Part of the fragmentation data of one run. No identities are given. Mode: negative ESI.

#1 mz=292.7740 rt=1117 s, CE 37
idx mz height
1 126.9055 10000
2 292.7740 3418

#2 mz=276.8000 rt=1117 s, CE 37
idx mz height
1 126.9053 10000
2 276.8001 8477

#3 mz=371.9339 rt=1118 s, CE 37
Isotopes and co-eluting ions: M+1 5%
idx mz height
1 126.9054 10000

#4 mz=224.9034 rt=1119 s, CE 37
idx mz height
1 126.9054 10000

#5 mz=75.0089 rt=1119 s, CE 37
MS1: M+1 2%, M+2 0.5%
idx mz height
1 72.9933 595
2 75.0089 10000

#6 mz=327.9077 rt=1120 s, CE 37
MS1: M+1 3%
idx mz height
1 126.9053 10000

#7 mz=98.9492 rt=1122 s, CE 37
idx mz height
1 82.9545 486
2 98.9494 10000

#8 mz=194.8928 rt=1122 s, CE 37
idx mz height
1 126.9053 10000
2 194.8930 438

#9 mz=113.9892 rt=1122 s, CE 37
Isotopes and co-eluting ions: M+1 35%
idx mz height
1 50.7945 8896
2 64.5691 9097
3 69.4430 8936
4 74.2990 10000
5 75.9520 8574
6 90.5012 9985
7 96.7707 9277

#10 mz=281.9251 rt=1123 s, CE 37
idx mz height
1 108.0450 425
2 126.9054 10000
3 132.0307 3140
4 237.2132 432

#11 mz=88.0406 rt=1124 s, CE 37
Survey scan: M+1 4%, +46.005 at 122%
idx mz height
1 88.0407 10000

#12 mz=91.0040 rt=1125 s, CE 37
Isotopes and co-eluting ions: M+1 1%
idx mz height
1 52.0779 5225
2 52.8046 4912
3 72.3852 10000
4 72.3886 5303
5 74.5752 5703

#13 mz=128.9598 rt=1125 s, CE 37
idx mz height
1 69.7889 1687
2 71.2639 10000
3 78.8992 1754
4 92.1548 1654
5 97.3888 2510
6 111.0237 1743

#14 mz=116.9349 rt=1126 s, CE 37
idx mz height
1 73.0297 8496
2 110.0434 1042
3 116.9352 10000

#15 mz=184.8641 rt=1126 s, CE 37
idx mz height
1 56.6318 423
2 57.2115 403
3 72.3180 435
4 125.8834 466
5 126.9052 10000
6 135.2243 385
7 179.2901 483
8 184.8642 3367

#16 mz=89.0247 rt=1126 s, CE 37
idx mz height
1 50.1879 2551
2 60.7522 2769
3 62.6637 2286
4 71.9776 4885
5 80.7150 2673
6 89.0246 10000

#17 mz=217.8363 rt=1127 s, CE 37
idx mz height
1 119.0441 644
2 126.9055 6475
3 183.0819 530
4 217.8364 10000

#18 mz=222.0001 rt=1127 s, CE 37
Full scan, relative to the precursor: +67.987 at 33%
idx mz height
1 71.0140 906
2 123.9889 372
3 154.0126 10000
4 171.0140 391
5 222.0002 1721

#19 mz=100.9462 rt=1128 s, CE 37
idx mz height
1 71.0828 71
2 71.0868 74
3 84.9514 414
4 100.9465 10000

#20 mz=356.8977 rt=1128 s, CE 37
idx mz height
1 50.0574 690
2 51.1194 704
3 56.6358 716
4 64.4070 640
5 71.2279 1506
6 71.2319 1682
7 82.9621 720
8 126.9053 10000
9 149.4779 643
10 156.5134 670
11 158.2612 634

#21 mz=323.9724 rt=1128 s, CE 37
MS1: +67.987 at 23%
idx mz height
1 102.0566 493
2 103.1148 579
3 126.9054 10000
4 251.9520 623

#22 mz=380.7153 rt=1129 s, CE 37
idx mz height
1 126.9054 10000
2 380.7161 1045

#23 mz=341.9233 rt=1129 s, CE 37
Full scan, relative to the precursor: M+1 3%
idx mz height
1 52.5135 302
2 56.0809 305
3 60.5083 312
4 63.1801 353
5 72.4302 633
6 99.4504 345
7 126.9055 10000

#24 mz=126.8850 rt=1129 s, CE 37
idx mz height
1 126.9054 10000

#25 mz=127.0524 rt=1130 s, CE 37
idx mz height
1 126.9054 10000
2 127.0487 70

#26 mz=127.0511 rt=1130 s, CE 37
idx mz height
1 126.9054 10000
2 127.0495 102

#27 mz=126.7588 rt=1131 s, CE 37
idx mz height
1 126.9054 10000

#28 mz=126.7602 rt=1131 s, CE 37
idx mz height
1 126.9054 10000
2 127.0518 74

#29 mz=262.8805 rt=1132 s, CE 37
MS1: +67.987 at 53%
idx mz height
1 68.3256 657
2 72.4325 1046
3 126.9054 10000
4 171.3682 617
5 194.8936 3140
6 207.3631 651

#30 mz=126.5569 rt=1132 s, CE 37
idx mz height
1 126.9054 10000
2 127.0501 112

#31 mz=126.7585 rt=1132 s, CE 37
idx mz height
1 126.9055 10000
2 127.0491 83

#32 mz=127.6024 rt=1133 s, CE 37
idx mz height
1 69.0749 10000
2 84.8707 8837

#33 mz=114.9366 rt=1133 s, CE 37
idx mz height
1 51.7937 254
2 52.2249 286
3 52.2539 292
4 56.9579 309
5 58.3333 358
6 66.2060 322
7 71.9097 333
8 75.3820 307
9 114.9366 10000

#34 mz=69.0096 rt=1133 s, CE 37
idx mz height
1 53.1458 3801
2 58.0329 3848
3 69.0095 10000

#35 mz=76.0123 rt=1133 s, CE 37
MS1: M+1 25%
idx mz height
1 62.5036 1166
2 72.5454 1287
3 76.0122 10000

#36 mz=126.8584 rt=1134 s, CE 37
idx mz height
1 126.9054 10000

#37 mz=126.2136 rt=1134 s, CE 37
idx mz height
1 89.7395 2495
2 126.2131 10000

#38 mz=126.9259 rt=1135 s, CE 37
idx mz height
1 126.9053 10000
2 127.0493 66

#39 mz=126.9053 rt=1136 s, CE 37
idx mz height
1 126.9054 10000
2 127.0495 53

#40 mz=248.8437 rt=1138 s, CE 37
idx mz height
1 98.9492 10000
2 112.9859 918
3 126.9053 1056
4 248.8439 1764

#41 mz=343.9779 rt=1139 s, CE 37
idx mz height
1 50.7468 969
2 54.3901 1168
3 56.2309 1104
4 59.8138 1152
5 72.4257 1859
6 98.9492 10000
7 111.8171 1141
8 155.2341 1188
9 204.4643 1222
10 296.1781 1180

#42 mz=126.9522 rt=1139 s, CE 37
idx mz height
1 126.9054 10000

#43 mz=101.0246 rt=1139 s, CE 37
idx mz height
1 84.9514 10000

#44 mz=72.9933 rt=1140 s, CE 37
idx mz height
1 50.7886 5000
2 57.7117 4714
3 68.4386 5483
4 72.9935 10000

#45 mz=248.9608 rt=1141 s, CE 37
idx mz height
1 98.9493 10000
2 112.9860 926
3 126.9053 1104

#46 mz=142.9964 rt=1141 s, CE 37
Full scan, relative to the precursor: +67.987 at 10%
idx mz height
1 50.3317 1282
2 60.1052 974
3 61.5927 830
4 75.0090 10000
5 86.4208 951
6 96.2834 947
7 109.1201 903
8 116.2060 984

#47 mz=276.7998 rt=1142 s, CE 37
idx mz height
1 126.9054 9380
2 276.8000 10000

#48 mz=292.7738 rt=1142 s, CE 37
idx mz height
1 126.9054 10000
2 292.7741 3394

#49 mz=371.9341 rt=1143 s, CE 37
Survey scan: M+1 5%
idx mz height
1 126.9054 10000

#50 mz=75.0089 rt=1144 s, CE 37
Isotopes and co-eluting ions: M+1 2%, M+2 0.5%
idx mz height
1 72.9932 673
2 75.0089 10000

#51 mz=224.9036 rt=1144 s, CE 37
idx mz height
1 126.9053 10000

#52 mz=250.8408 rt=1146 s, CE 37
idx mz height
1 71.0212 701
2 100.9465 10000
3 126.9053 1328
4 250.8410 1348

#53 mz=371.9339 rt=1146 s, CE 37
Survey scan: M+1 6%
idx mz height
1 126.9054 10000

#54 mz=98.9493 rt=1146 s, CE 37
idx mz height
1 82.9544 478
2 98.9493 10000

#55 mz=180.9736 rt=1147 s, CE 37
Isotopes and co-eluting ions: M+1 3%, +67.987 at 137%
idx mz height
1 53.0598 917
2 71.0258 1028
3 72.1374 943
4 76.1249 989
5 77.8471 914
6 85.5370 895
7 95.2106 923
8 112.9858 10000
9 154.5463 1105

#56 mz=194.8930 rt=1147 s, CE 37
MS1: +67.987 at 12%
idx mz height
1 126.9054 10000
2 194.8929 390

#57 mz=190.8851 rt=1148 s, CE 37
idx mz height
1 77.7097 753
2 85.6402 795
3 88.6818 813
4 106.5703 776
5 111.4613 789
6 156.2254 744
7 161.5170 763
8 174.8905 3335
9 190.8852 10000

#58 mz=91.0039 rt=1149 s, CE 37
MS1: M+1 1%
idx mz height
1 60.2115 6753
2 62.2908 7246
3 63.7459 6265
4 70.9375 6548
5 72.6922 10000

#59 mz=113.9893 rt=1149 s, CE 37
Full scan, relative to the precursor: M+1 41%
idx mz height
1 60.5402 1694
2 66.7714 1685
3 71.2559 10000
4 96.6451 1960
5 97.3887 2465
6 109.2707 1611

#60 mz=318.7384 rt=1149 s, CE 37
idx mz height
1 50.6420 1323
2 57.3447 1578
3 64.6878 1611
4 80.6218 1455
5 131.5007 1533
6 149.3346 1547
7 158.0632 1649
8 193.2724 1517
9 257.6398 1870
10 318.7383 10000

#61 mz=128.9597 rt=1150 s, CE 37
idx mz height
1 51.8887 2421
2 58.1803 2312
3 62.7009 2129
4 71.2625 4973
5 71.2664 10000
6 101.4958 2474

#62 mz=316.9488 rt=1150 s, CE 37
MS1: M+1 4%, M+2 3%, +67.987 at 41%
idx mz height
1 53.8562 405
2 60.1992 419
3 65.4126 529
4 65.6534 398
5 72.6219 851
6 76.1532 480
7 89.2873 424
8 101.8244 425
9 112.9861 10000
10 123.8044 403
11 126.9056 2404
12 130.8161 416

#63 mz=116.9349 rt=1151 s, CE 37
idx mz height
1 73.0296 6431
2 88.8927 903
3 99.0086 1152
4 116.9351 10000

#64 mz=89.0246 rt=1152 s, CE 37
idx mz height
1 53.5550 1556
2 53.5672 1654
3 61.8323 1432
4 71.2623 1764
5 71.2659 10000
6 74.7599 1885
7 78.4788 1632
8 89.0247 6191

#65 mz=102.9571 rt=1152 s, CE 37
idx mz height
1 59.0138 10000
2 66.7611 530
3 67.5545 551
4 98.7360 594

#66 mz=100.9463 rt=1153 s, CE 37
idx mz height
1 71.9796 72
2 84.9515 533
3 100.9464 10000

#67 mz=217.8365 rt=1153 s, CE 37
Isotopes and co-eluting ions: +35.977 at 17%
idx mz height
1 65.0446 563
2 71.0684 4434
3 123.0646 577
4 126.9052 5957
5 217.8366 10000

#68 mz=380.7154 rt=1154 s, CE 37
idx mz height
1 126.9054 10000
2 380.7156 1088

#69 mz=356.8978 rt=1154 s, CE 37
idx mz height
1 61.5858 605
2 71.2324 2296
3 80.6829 658
4 121.6562 529
5 124.3155 583
6 126.9054 10000

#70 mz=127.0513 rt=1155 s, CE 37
idx mz height
1 126.9054 10000

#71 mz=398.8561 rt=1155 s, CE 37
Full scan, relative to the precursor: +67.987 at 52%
idx mz height
1 50.5727 323
2 60.8588 344
3 71.3600 775
4 71.3639 1031
5 75.2631 366
6 110.8100 356
7 126.9054 10000
8 160.4569 363
9 190.5339 387
10 194.8932 2668

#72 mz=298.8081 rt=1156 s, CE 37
idx mz height
1 59.8894 4539
2 120.0868 4419
3 126.9055 10000
4 167.1010 4436
5 250.1029 4619
6 293.9992 5439

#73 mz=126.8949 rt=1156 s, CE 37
idx mz height
1 126.9054 10000
2 127.0491 56

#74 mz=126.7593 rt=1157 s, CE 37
idx mz height
1 126.9054 10000
2 127.0493 52

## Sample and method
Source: Mus musculus
MS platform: Thermo Q Exactive Plus Orbitrap
Genotype: wild type
Time: 60 min after glutamine
Material: primary hepatocytes
Treatment: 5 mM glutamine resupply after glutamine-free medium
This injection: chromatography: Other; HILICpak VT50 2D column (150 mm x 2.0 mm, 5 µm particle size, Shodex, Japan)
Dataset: GLS2KO vs WT mouse hepatocytes
Accession: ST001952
